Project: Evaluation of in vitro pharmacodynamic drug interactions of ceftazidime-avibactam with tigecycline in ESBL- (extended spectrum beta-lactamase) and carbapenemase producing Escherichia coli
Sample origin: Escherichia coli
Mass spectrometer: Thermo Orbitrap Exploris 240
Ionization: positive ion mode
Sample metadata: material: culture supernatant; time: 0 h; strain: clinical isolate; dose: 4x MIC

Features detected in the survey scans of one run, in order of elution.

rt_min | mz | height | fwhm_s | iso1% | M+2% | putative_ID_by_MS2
4.37 | 514.323 | 2.9e7 | 17 | 25 | 5 | C24H44N5O7+
4.41 | 132.102 | 1.1e8 | 7 | - | - | C6H14NO2+
4.41 | 86.096 | 3.7e7 | 7 | - | - | C5H12N+
4.41 | 470.297 | 1.4e7 | 16 | 25 | 5 | C22H40N5O6+
4.42 | 122.081 | 1.2e7 | 22 | - | - |
4.44 | 242.186 | 1.6e8 | 10 | 12 | 1 | C12H24N3O2+
4.44 | 120.081 | 1.4e7 | 8 | - | - | C8H10N+
4.44 | 573.396 | 1.4e7 | 9 | 31 | 7 |
4.45 | 560.365 | 2.5e7 | 23 | - | - |
4.48 | 332.218 | 5.1e7 | 22 | 18 | 1 | C15H30N3O5+
4.48 | 122.081 | 1.2e7 | 31 | - | - |
4.50 | 231.113 | 1.5e7 | 9 | 13 | - |
4.51 | 133.105 | 1.1e7 | 18 | - | - |
4.53 | 120.081 | 3.3e7 | 6 | - | - | C8H10N+
4.54 | 116.070 | 2.3e7 | 35 | - | - |
4.61 | 295.165 | 1.5e8 | 13 | 15 | 1 | C15H23N2O4+
4.61 | 86.096 | 6.7e7 | 6 | - | - | C5H12N+
4.62 | 120.081 | 8.2e7 | 5 | - | - | C8H10N+
4.64 | 249.127 | 1.6e7 | 16 | 12 | 5 | C10H21N2O3S+
4.65 | 167.089 | 3.8e7 | 6 | - | - |
4.71 | 594.349 | 2.0e7 | 14 | 35 | 6 |
4.71 | 116.070 | 1.9e7 | 10 | - | - |
4.73 | 263.146 | 9.1e6 | 14 | - | - |
4.76 | 120.081 | 1.5e8 | 8 | 8 | - | C8H10N+
4.76 | 263.148 | 8.5e6 | 13 | - | - |
4.76 | 192.102 | 8.1e6 | 17 | 12 | - | C11H14NO2+
4.78 | 166.086 | 6.2e8 | 15 | 10 | 1 |
4.79 | 263.139 | 1.2e9 | 17 | 15 | 1 |
4.79 | 86.096 | 1.4e8 | 6 | - | - | C5H12N+
4.79 | 172.106 | 1.4e7 | 16 | - | - |
4.79 | 70.064 | 9.5e6 | 17 | 6 | - |
4.82 | 304.176 | 2.0e8 | 11 | 15 | 1 |
4.82 | 86.096 | 1.3e8 | 8 | - | - | C5H12N+
4.85 | 132.102 | 5.0e8 | 4 | - | - | C6H14NO2+
4.87 | 231.113 | 1.1e7 | 9 | 15 | - |
4.91 | 86.096 | 2.5e8 | 6 | - | - | C5H12N+
4.93 | 86.096 | 2.9e8 | 6 | 6 | - | C5H12N+
4.94 | 256.176 | 2.9e8 | 8 | 11 | - | C11H22N5O2+
4.94 | 132.105 | 8.6e6 | 15 | - | - |
4.99 | 132.102 | 9.2e8 | 12 | 0 | - | C6H14NO2+
